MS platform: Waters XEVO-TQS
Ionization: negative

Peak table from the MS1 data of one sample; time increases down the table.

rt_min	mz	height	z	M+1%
13.37	241.098	3.3e6	-	-
13.37	327.074	1.9e6	-	-
13.37	227.270	1.9e6	-	-
13.37	324.449	1.9e6	-	-
13.41	326.690	2.5e6	-	-
13.41	253.197	2.4e6	-	-
13.41	212.545	2.0e6	-	-
13.41	340.517	2.0e6	-	-
13.41	224.005	2.0e6	-	-
13.41	337.316	1.8e6	-	-
13.46	479.555	3.6e6	-	-
13.46	156.975	2.6e6	-	-
13.46	298.586	2.4e6	-	-
13.46	223.621	2.4e6	-	-
13.46	326.882	2.1e6	-	-
13.50	253.069	3.2e6	-	-
13.50	134.759	1.9e6	-	-
13.55	281.301	2.0e6	-	-
13.63	179.511	3.1e6	-	-
13.63	299.098	2.8e6	-	-
13.63	298.522	2.4e6	-	-
13.63	169.907	2.2e6	-	-
13.63	217.795	2.1e6	-	-
13.63	218.179	1.8e6	-	-
13.68	160.816	2.9e6	-	-
13.68	156.847	2.8e6	-	-
13.68	299.226	2.8e6	-	-
13.68	327.330	2.5e6	-	-
13.68	298.842	2.3e6	-	-
13.68	205.567	2.0e6	-	-
13.68	169.779	2.0e6	-	-
13.76	174.581	2.4e6	-	-
13.81	312.606	2.9e6	-	-
13.81	175.093	2.8e6	-	-
13.81	157.039	2.2e6	-	-
13.81	134.951	2.1e6	-	-
13.81	280.981	1.9e6	-	-
13.85	61.451	2.6e6	-	-
13.85	298.714	2.3e6	-	-
13.85	241.034	2.2e6	-	-
13.85	451.646	1.8e6	-	-
13.90	336.996	2.7e6	-	-
13.90	479.683	2.0e6	-	-
13.90	267.025	2.0e6	-	-
13.90	169.523	1.9e6	-	-
13.94	479.491	2.5e6	-	-
13.94	269.138	2.3e6	-	-
13.94	169.651	1.8e6	-	-
13.98	217.987	3.0e6	-	-
13.98	174.709	3.0e6	-	-
13.98	312.478	2.8e6	-	-
13.98	312.734	2.6e6	-	-
13.98	252.941	2.6e6	-	-
13.98	298.458	2.3e6	-	-
13.98	227.142	2.0e6	-	-
13.98	479.555	1.9e6	-	-
13.98	159.024	1.9e6	-	-
14.03	339.877	3.8e6	-	-
14.03	179.767	2.9e6	-	-
14.03	169.587	2.9e6	-	-
14.03	156.975	2.8e6	-	-
14.03	174.773	2.6e6	-	-
14.03	268.882	2.5e6	-	-
14.03	336.868	2.2e6	-	-
14.03	240.970	1.8e6	-	-
14.07	299.162	3.0e6	-	-
14.07	225.413	3.0e6	-	-
14.07	221.828	2.8e6	-	-
14.07	174.837	2.7e6	-	-
14.07	312.926	2.5e6	-	-
14.07	281.237	1.9e6	-	-
14.12	298.970	3.1e6	-	-
14.12	180.151	2.0e6	-	-
14.16	174.901	3.0e6	-	-
14.16	327.266	2.7e6	-	-
14.16	123.299	2.1e6	-	-
14.20	326.498	3.6e6	-	-
14.20	156.847	1.9e6	-	-
14.25	170.932	2.2e6	-	-
14.25	256.975	2.1e6	-	-
14.29	212.481	3.2e6	-	-
14.29	312.542	2.5e6	-	-
14.29	127.845	2.3e6	-	-
14.29	364.971	1.8e6	-	-
14.34	313.310	2.6e6	-	-
14.34	217.475	2.5e6	-	-
14.34	135.015	1.9e6	-	-
14.38	299.034	4.2e6	-	-
14.38	151.405	3.0e6	-	-
14.38	203.262	2.5e6	-	-
14.38	217.667	2.0e6	-	-
14.42	221.572	2.9e6	-	-
14.42	217.859	2.2e6	-	-
14.42	169.651	2.1e6	-	-
14.42	284.694	1.9e6	-	-
14.42	266.897	1.8e6	-	-
14.47	223.237	2.2e6	-	-
14.47	218.243	2.1e6	-	-
14.47	174.581	1.5e6	-	-
14.51	221.892	2.1e6	-	-
14.51	340.389	1.7e6	-	-
14.56	221.700	2.9e6	-	-
14.56	451.518	2.8e6	-	-
14.56	174.965	2.8e6	-	-
14.56	135.079	2.3e6	-	-
14.56	298.714	2.0e6	-	-
14.56	192.827	1.6e6	-	-
14.60	339.877	2.8e6	-	-
14.60	127.973	2.4e6	-	-
14.64	312.798	2.9e6	-	-
14.73	147.179	2.4e6	-	-
